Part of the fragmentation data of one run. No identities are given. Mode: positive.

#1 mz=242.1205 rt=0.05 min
strong (>30%): 200.1999 224.0800 225.2134
medium (5-30%): 74.0556 108.9996 123.1101 165.1998 181.2141 182.0887 196.1617 200.9387 205.0346 210.1655 214.9391

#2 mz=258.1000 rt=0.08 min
strong (>30%): 98.9443 240.2382 241.2231
medium (5-30%): 98.0848 110.0883 156.1412 182.1288 183.1479 186.1021 195.1179 198.8373 212.0490 214.2704 217.0271

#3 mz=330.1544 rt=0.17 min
strong (>30%): 186.0474 207.1052
medium (5-30%): 145.0392 165.0740 170.1381 252.8199 267.1283 271.2101 272.0851 295.2144 312.2202 313.1425
weak (<5%): 187.0566 253.9983

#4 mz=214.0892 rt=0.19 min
strong (>30%): 157.8285 196.0694 197.0545
medium (5-30%): 113.1545 136.9246 153.1716 154.1831 155.0769 168.1216
weak (<5%): 82.0565 114.0216 179.0653

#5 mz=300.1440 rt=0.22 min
strong (>30%): 282.2185 283.1549
medium (5-30%): 123.8750 137.0244 164.9183 168.0387 206.0786 223.1420 239.9801 240.8790 251.1098 258.9302 264.1523 270.0722

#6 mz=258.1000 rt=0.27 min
strong (>30%): 98.9419 241.1998
medium (5-30%): 140.0887 168.1534 182.9960 198.2191 216.9128 230.1985 239.9339
weak (<5%): 143.1797 154.1802 186.1217 212.9609

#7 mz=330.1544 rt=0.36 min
strong (>30%): 207.0649
medium (5-30%): 186.0900 244.8487 252.0532 272.1752 273.0847 285.3469 295.0358 312.2921 313.2099
weak (<5%): 207.9228 255.2234 257.9637

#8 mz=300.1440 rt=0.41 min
strong (>30%): 282.2487 283.1922
medium (5-30%): 106.8531 115.0604 168.2094 170.1660 225.0097 241.1712 242.8057 253.2338 257.2798 264.1665 267.1165
weak (<5%): 236.7795

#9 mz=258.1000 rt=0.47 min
strong (>30%): 99.0118 240.1322 241.1708
medium (5-30%): 111.0875 152.0003 177.8953 179.1114 198.1545 199.1100 204.9290 212.1453 213.1646 216.1700 241.8639

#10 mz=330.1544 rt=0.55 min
strong (>30%): 186.0931 207.0945 313.2557
medium (5-30%): 196.1995 253.0914 255.3130 258.2596 267.2247 270.0260 271.1936 272.1767 286.2527 295.1112 312.2591

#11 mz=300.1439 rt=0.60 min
strong (>30%): 300.1468
medium (5-30%): 282.3419 283.3286
weak (<5%): 105.9837 114.0585 123.0530 155.0956 180.9052 211.0866 224.9420 230.1850 240.2003 240.9644 244.2230

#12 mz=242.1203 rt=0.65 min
strong (>30%): 182.0926 197.0954 200.9802 224.0992 225.1304
medium (5-30%): 154.1242 155.0873 156.1181 166.0936 171.1816 183.1611 197.8571 200.0463 207.0541

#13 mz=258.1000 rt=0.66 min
strong (>30%): 98.9970 216.9237 240.1981 241.1672
medium (5-30%): 100.0740 109.1346 136.1051 137.0590 145.0511 149.0228 170.1581 175.1204 182.1421 198.0848

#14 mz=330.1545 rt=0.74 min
strong (>30%): 186.1048 207.0978
medium (5-30%): 137.1497 145.1359 256.1349 271.1678 272.1987 295.0418 312.0755 313.1667
weak (<5%): 124.0483 288.7445 311.3160

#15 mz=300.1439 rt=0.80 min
strong (>30%): 282.2860 283.1135
medium (5-30%): 167.9878 184.9762 199.0633 212.0070 223.1437 223.9359 225.1196 226.2720 240.0347 254.1752 258.1716 272.1485

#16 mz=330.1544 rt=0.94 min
strong (>30%): 207.0538 313.1933
medium (5-30%): 124.0394 181.1428 183.8511 185.9560 252.1374 253.2096 256.1962 258.0830 269.7901 272.2023 295.1427 312.1602

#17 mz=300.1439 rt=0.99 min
strong (>30%): 282.3295 283.1853
medium (5-30%): 106.1360 114.0229 209.9279 240.2374 242.2274 258.1601
weak (<5%): 168.1823 220.9007 254.0036

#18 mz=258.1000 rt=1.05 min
strong (>30%): 98.9973 240.1227 241.1759
medium (5-30%): 123.0970 153.0882 156.1939 163.1418 167.9753 169.0549 173.1089 200.2274 212.2721 217.0388 223.0598

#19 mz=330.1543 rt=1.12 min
strong (>30%): 330.1551
medium (5-30%): 145.1042 186.0580
weak (<5%): 207.1238 258.0974

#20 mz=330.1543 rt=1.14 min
strong (>30%): 207.0501
medium (5-30%): 123.8932 145.1141 186.0722 186.9062 213.2594 272.2219 312.2176 313.1917
weak (<5%): 73.0965 165.0974 256.2234 266.9847

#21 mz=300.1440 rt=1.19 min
strong (>30%): 300.1411
medium (5-30%): 265.2734 282.0618 283.1587
weak (<5%): 111.0281 178.2035 207.1087 226.1828 241.1463 254.2151 255.2843 256.2385 259.1176 264.2687

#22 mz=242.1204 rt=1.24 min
strong (>30%): 182.0432 200.9661 224.1685 225.1925
medium (5-30%): 123.0237 128.0677 154.1488 166.9734 184.0771 185.1413 196.0840 200.1190 207.0991 218.9468

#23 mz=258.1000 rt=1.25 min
strong (>30%): 98.9908 239.9794 241.0450
medium (5-30%): 124.1546 125.0894 179.1454 198.1620 212.1324 216.1777 216.9286 222.1192 229.9158
weak (<5%): 123.1019 176.0653

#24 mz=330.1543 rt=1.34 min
strong (>30%): 207.0692
medium (5-30%): 144.9327 186.0773 244.9689 254.1696 258.0750 271.1941 272.0292 295.3021 312.1087 313.0921 320.9567

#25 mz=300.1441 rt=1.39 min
strong (>30%): 282.0844 283.1091
medium (5-30%): 92.9496 164.9345 167.1318 168.1120 193.1855 205.1213 216.2386 254.2752 270.1328
weak (<5%): 140.1448 256.1301 258.3108

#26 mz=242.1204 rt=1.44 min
strong (>30%): 156.9608 182.1887 224.2243 225.1786
medium (5-30%): 140.1069 143.9909 169.1818 180.0962 181.0936 196.0944 201.1349 202.2154 215.2214 222.2290

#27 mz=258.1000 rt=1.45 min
strong (>30%): 98.9899 240.1154 241.2670
medium (5-30%): 168.1918 181.1640 199.2012 201.0918 215.0756 215.9684 217.0865 223.1065 226.1974 235.0356 239.1283

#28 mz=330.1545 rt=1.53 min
strong (>30%): 207.0962 313.1490
medium (5-30%): 145.0360 185.9817 206.2360 245.0155 258.1002 272.0835 285.3423 295.1339 312.2472
weak (<5%): 213.1077 254.0448 288.8912

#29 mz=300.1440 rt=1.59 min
strong (>30%): 240.0793 282.3098 283.1476
medium (5-30%): 84.0440 106.0636 148.9252 157.8907 168.0487 177.1240 209.1322 223.1931 239.2781 258.0612 265.2043

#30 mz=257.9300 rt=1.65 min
strong (>30%): 241.2683
medium (5-30%): 125.1144 136.8681 140.1237 156.1298 170.0827 183.1506 185.9526 198.1264 211.1443 212.2686 214.2573 217.0339 239.2425

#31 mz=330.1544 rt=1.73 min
strong (>30%): 207.2163
medium (5-30%): 145.1530 186.1235 258.1563 271.1246 284.2258 311.3002 313.2729
weak (<5%): 252.9775 267.1083

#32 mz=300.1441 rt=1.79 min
strong (>30%): 282.1641 283.1643
medium (5-30%): 203.1702 205.1468 254.3091 265.2906 272.3361
weak (<5%): 95.1001 102.0488 195.1140 270.0045

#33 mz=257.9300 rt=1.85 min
strong (>30%): 99.0135 216.9850 241.2538
medium (5-30%): 104.0705 123.1129 148.0999 155.1212 178.0487 185.8843 195.1064 201.0997 213.1234 215.0547 223.1002

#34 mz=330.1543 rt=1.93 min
strong (>30%): 186.0354 207.0995 313.1538
medium (5-30%): 145.1258 195.1129 266.9716 270.2186 284.1363 289.0010 312.1072
weak (<5%): 240.8924 252.0851 256.0634 295.2288

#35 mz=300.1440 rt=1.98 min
strong (>30%): 282.1028 283.1148
medium (5-30%): 164.9393 181.1119 193.0885 196.1411 215.2041 221.1606 237.1036 239.9380 241.1520 242.1828 255.2244 258.2149

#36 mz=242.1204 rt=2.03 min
strong (>30%): 169.0589 182.0450 214.2585 224.2325
medium (5-30%): 95.0272 111.0911 154.0926 170.0302 172.1056 178.0872 196.9897 200.8138 213.0917 221.0016

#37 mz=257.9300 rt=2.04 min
strong (>30%): 229.1167 240.1040 241.2212
medium (5-30%): 99.0601 168.0616 172.1427 182.9857 186.0896 197.0894 198.1459 216.2016 217.0181 222.1729 243.0055

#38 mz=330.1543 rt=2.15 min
strong (>30%): 207.0848
medium (5-30%): 145.0921 186.0878 237.1954 258.1617 267.2460 270.1876 271.1749 272.1405 312.1897 313.2075
weak (<5%): 146.0584 224.9837 254.1342

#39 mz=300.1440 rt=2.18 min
strong (>30%): 282.1336 283.1559
medium (5-30%): 123.9777 128.0573 150.1374 183.1689 193.8971 220.2574 237.9975 240.1369 241.0471 255.1435 258.2676 281.0699

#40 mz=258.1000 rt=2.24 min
strong (>30%): 98.9554 216.9063 240.0929 241.1578
medium (5-30%): 104.0276 113.0664 150.1871 151.8957 170.0658 200.1201 213.9440 216.1192 217.9795 223.0194

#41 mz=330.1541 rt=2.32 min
strong (>30%): 207.0879 312.1695 313.1705
medium (5-30%): 145.1344 165.0377 186.1743 217.2019 253.9820 270.0854 272.2774 273.2782 281.1599 284.3560 295.3109

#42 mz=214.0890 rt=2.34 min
strong (>30%): 155.1912 179.2035 186.0598 196.1689 197.1566
medium (5-30%): 115.0007 120.0874 122.0954 126.0825 138.0714 158.1164 170.1624 172.1549 185.1724

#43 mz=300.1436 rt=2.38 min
strong (>30%): 282.1628 283.1436
medium (5-30%): 109.1095 156.1436 168.0052 172.0341 186.9215 194.9816 208.1292 212.1113 240.0970 264.1669 266.1542 292.1860

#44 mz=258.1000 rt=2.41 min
strong (>30%): 104.1286 241.1860
medium (5-30%): 99.0174 117.1065 191.8964 198.2468 200.0638 205.0941 213.0133 216.0599 222.9754 239.0268
weak (<5%): 171.1190 216.9370

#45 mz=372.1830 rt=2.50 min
strong (>30%): 260.2330 354.1980 355.1855
medium (5-30%): 177.9409 207.0771 239.9849 249.3117 284.1414 312.1288 312.9880 314.0448 328.1805 329.7121 356.1573

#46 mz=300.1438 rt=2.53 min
strong (>30%): 282.3319 283.2223
medium (5-30%): 162.1364 225.2243 227.0023 241.0514 254.2019 265.2680
weak (<5%): 165.0129 205.2229 210.1601 234.2552

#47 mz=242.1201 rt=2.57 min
strong (>30%): 224.1621 225.0078
medium (5-30%): 101.1139 123.0620 172.0884 182.1895 184.1123 199.2079 200.2372 205.9230 207.1442 208.8409 214.8976 232.7793

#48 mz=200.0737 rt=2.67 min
strong (>30%): 182.0993
medium (5-30%): 102.0437 142.0010 143.9097 164.0641 171.1861
weak (<5%): 159.0579

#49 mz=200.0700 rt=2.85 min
strong (>30%): 158.1372 182.1052
medium (5-30%): 74.0032 84.0984 136.0930 142.1342 144.1690 165.1642 183.1422
weak (<5%): 102.1153 155.9495

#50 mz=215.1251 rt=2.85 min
strong (>30%): 215.1252
medium (5-30%): 214.0893 215.0916
weak (<5%): 214.1194 215.1586 215.1696 215.1867

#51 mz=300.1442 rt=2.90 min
strong (>30%): 282.1482 283.1253
medium (5-30%): 151.0925 152.1012 165.0376 184.1499 213.0735 226.2243 240.0857 244.8371 254.3021 258.1842 268.1951
weak (<5%): 272.3315

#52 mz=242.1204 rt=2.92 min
strong (>30%): 224.0451 225.1282
medium (5-30%): 116.0859 122.0535 125.1230 163.1167 166.0074 171.9892 182.0308 184.1076 196.2338 207.2104 214.1082 226.2056

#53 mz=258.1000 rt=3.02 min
strong (>30%): 98.9634 240.0484 241.0607
medium (5-30%): 110.9817 178.1763 197.2231 212.0766 213.1123 216.0498 216.9026 222.2070 223.0637 224.0931 246.0619

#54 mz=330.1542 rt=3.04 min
strong (>30%): 207.0284
medium (5-30%): 97.0898 145.0576 164.9094 186.0159 207.9921 246.1106 253.0714 255.2564 266.7522 284.0859 285.1960 295.1625 313.1995

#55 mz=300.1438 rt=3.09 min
strong (>30%): 282.1727 283.1583
medium (5-30%): 152.9174 199.1404 208.0242 226.2726 227.1653 242.1907 255.2191 256.0000 258.1744 265.2614 271.2549 272.3216

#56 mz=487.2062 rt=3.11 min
strong (>30%): 237.1912 367.1956 371.1307 389.0335 442.9564 444.6978 469.4001
medium (5-30%): 357.2303 375.2034 400.3205 401.9192 411.3043 425.2852 478.0255

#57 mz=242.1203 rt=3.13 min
strong (>30%): 224.1737 225.2012
medium (5-30%): 87.9038 146.1516 149.1891 153.9467 155.1843 165.1019 184.0756 197.2030 206.2021 210.0486 226.2179 232.8442

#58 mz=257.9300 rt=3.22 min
strong (>30%): 230.0416 240.1263 241.0684
medium (5-30%): 99.0126 108.0388 131.0552 171.2168 186.0626 197.1442 212.0562 216.8956 222.0470 223.2030 239.1920

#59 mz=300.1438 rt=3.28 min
strong (>30%): 300.1451
medium (5-30%): 254.2967 282.2733 283.2182
weak (<5%): 98.1336 158.9881 165.0748 168.1358 170.1175 200.1993 240.1773 241.1469 262.9604 271.1377

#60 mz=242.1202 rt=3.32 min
strong (>30%): 207.1240 224.0527 225.1816
medium (5-30%): 111.0950 141.9209 164.0882 168.1648 182.0157 200.0109 206.2205 209.9552 213.1914 214.1142 226.0624

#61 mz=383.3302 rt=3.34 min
strong (>30%): 284.9027 365.0537
medium (5-30%): 157.0824 163.1046 239.1079 295.1077 366.2108
weak (<5%): 109.0784 179.1122 213.1660 247.1662 253.1628 273.2255 323.0670

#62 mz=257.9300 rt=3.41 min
strong (>30%): 240.0789 241.1299
medium (5-30%): 93.9907 98.9680 138.9803 142.1765 155.1148 158.0293 186.1008 195.1406 217.0264 223.0504 226.2464 239.1665

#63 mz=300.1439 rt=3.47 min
strong (>30%): 282.1235 283.0537
medium (5-30%): 99.0021 125.0835 168.0240 200.0988 205.1479 223.1015 225.2109 240.2126 242.2061 254.0716 265.2815 268.2099

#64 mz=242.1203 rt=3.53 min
strong (>30%): 224.1648
medium (5-30%): 98.0376 117.9850 142.0985 156.9580 165.0982 182.1017 183.0330 195.9899 210.0796 224.9561
weak (<5%): 186.1173 189.1942 213.9372

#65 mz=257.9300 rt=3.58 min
strong (>30%): 216.9259 240.2276 241.1886
medium (5-30%): 99.0284 144.0834 172.1821 185.0661 197.1996 212.1642 216.1417 224.1977 226.1044 230.1741 239.2681

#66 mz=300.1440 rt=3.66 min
strong (>30%): 282.2620 283.2419
medium (5-30%): 106.1075 165.8781 168.0778 179.0976 180.1246 180.8852 205.1891 212.0947 239.1750 255.1887 265.2036 285.1099

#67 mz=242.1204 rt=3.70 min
strong (>30%): 181.9540 224.1344
medium (5-30%): 135.0544 138.0208 147.0488 149.1251 150.1292 166.9543 183.1304 187.9570 196.0840 200.9657 215.0023 225.0600

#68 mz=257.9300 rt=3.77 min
strong (>30%): 240.0940 241.1646
medium (5-30%): 104.0769 143.0618 155.1586 165.0903 166.0856 190.0110 198.0406 199.0946 215.2662 216.9106 226.1691 239.2195

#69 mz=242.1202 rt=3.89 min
strong (>30%): 182.1808 224.2333
medium (5-30%): 107.9701 159.1655 170.1605 178.0013 183.2073 196.1848 200.1035 206.0230 207.0704 211.2326 223.1826 225.2063

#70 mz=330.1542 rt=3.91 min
strong (>30%): 207.1154
medium (5-30%): 165.8967 186.0010 253.1739 253.9671 255.0917 268.1985 269.3379 272.1350 284.1447 285.1062 295.2241 312.2463 313.1466

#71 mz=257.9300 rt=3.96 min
strong (>30%): 217.0362 239.2756 241.2900
medium (5-30%): 99.0568 148.0651 165.0106 211.1478 212.2422 215.0710 222.2621 223.0856 226.1190 229.0244 230.2371

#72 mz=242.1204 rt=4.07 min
strong (>30%): 224.1525 224.9337
medium (5-30%): 106.0313 129.9802 148.1324 154.0043 182.0370 182.8957 185.1561 195.1798 196.1360 200.1497 213.1937 214.1720

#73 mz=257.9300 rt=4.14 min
strong (>30%): 240.0772 241.2142
medium (5-30%): 138.1573 159.1680 168.1988 184.7753 190.1743 194.1443 205.2553 216.1692 223.1555 225.1678 238.1136 239.1810

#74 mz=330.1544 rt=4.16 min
strong (>30%): 207.1478
medium (5-30%): 145.0742 186.0571 217.1630 258.2324 267.3040 269.3044 270.2739 271.2807 272.3301 295.0263 312.2885 313.1653
weak (<5%): 217.9670

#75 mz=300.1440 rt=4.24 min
strong (>30%): 283.2052
medium (5-30%): 123.1059 126.0229 134.9868 141.0711 180.1818 225.0238 239.9724 241.1798 242.1739 255.1556 263.7405 265.3108 284.0154

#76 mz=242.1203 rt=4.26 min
strong (>30%): 182.1094 224.2116 225.1031
medium (5-30%): 81.0475 96.9476 122.9716 135.0860 181.0354 183.0264 187.0019 197.1873 200.0045 207.1367 213.1065

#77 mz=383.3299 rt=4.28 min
strong (>30%): 365.0657
medium (5-30%): 157.0721 163.1167 175.0297 247.2218 253.1803 271.1257 284.7913 322.8981 347.2098 366.1705
weak (<5%): 123.0294 137.0176 324.0841

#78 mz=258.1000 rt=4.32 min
strong (>30%): 98.9529 216.9260 226.1648 240.0891 241.1679
medium (5-30%): 92.8831 147.1013 184.0363 194.1694 198.0813 200.0654 202.1599 216.2644 223.0493

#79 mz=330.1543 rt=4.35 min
strong (>30%): 330.1550
medium (5-30%): 145.1041 186.0578
weak (<5%): 165.1132 207.1237 258.0976 268.2631

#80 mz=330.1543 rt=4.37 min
strong (>30%): 206.9969 268.1633 313.1452
medium (5-30%): 185.9283 186.9332 217.2223 253.0093 269.1135 270.1241 270.9914 272.0673 284.1350 295.1106 312.1835

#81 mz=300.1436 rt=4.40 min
strong (>30%): 282.3242 283.2413
medium (5-30%): 155.1174 168.1840 188.2271 207.9465 216.1027 236.2151 238.2669 240.0801 242.1589 254.1785 258.0378 266.3171

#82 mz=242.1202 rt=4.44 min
strong (>30%): 182.1542 224.2118 225.0758
medium (5-30%): 82.0685 121.0407 153.0925 156.9262 183.1418 184.1088 194.1726 196.1819 200.2367 200.9580 223.2654

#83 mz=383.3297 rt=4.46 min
strong (>30%): 365.1280
medium (5-30%): 247.2593 253.2853 284.9485 323.0058 366.1714
weak (<5%): 123.0154 125.0523 157.0749 163.0535 270.9994

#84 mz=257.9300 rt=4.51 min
strong (>30%): 216.8054 240.1231 241.1724
medium (5-30%): 138.0328 187.1565 198.1568 212.2402 214.1764 229.1779
weak (<5%): 101.0921 139.0560 178.1354 223.2467 230.1232

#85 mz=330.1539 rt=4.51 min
strong (>30%): 330.1551
medium (5-30%): 145.1041 186.0579
weak (<5%): 124.0866 165.1133 207.1238 258.0974 268.2634 269.2667

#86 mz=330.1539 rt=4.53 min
strong (>30%): 207.1066 268.1924 313.2411
medium (5-30%): 124.1556 186.1147 245.1628 256.3002 270.3023 283.2799 288.1743 296.2378 312.1776 315.2008
weak (<5%): 137.0897

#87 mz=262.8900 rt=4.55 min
strong (>30%): 245.0585
medium (5-30%): 137.0744 149.0490 165.0179 202.9190 205.1891 221.0791 246.0286
weak (<5%): 132.0967

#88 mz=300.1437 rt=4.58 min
strong (>30%): 282.2040 283.1845
medium (5-30%): 123.8878 153.0762 170.0851 203.1558 212.2715 214.8948 240.0280 242.2152 254.2221 258.0425 265.0570 284.0504

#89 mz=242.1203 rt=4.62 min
strong (>30%): 154.1288 182.1761 224.0285 225.1377
medium (5-30%): 127.9044 182.9502 186.1500 196.2321 197.1176 198.1276 200.0021 201.0333 207.1601 214.1482

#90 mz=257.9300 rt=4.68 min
strong (>30%): 240.1830 241.2144
medium (5-30%): 153.1636 167.8488 186.0619 200.1099 201.2285 209.1996 213.0806 215.8692 216.9896 226.1790 229.9850 239.1517

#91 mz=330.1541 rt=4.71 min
strong (>30%): 207.1081 313.2502
medium (5-30%): 73.0942 144.9138 166.1975 186.0896 187.1502 207.9883 258.2294 270.1781 272.2422 295.2758 298.2038 312.2921

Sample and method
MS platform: LTQ Velos ETD
Run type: blank
Method: LC-MS/MS lipidomics, positive mode
Title: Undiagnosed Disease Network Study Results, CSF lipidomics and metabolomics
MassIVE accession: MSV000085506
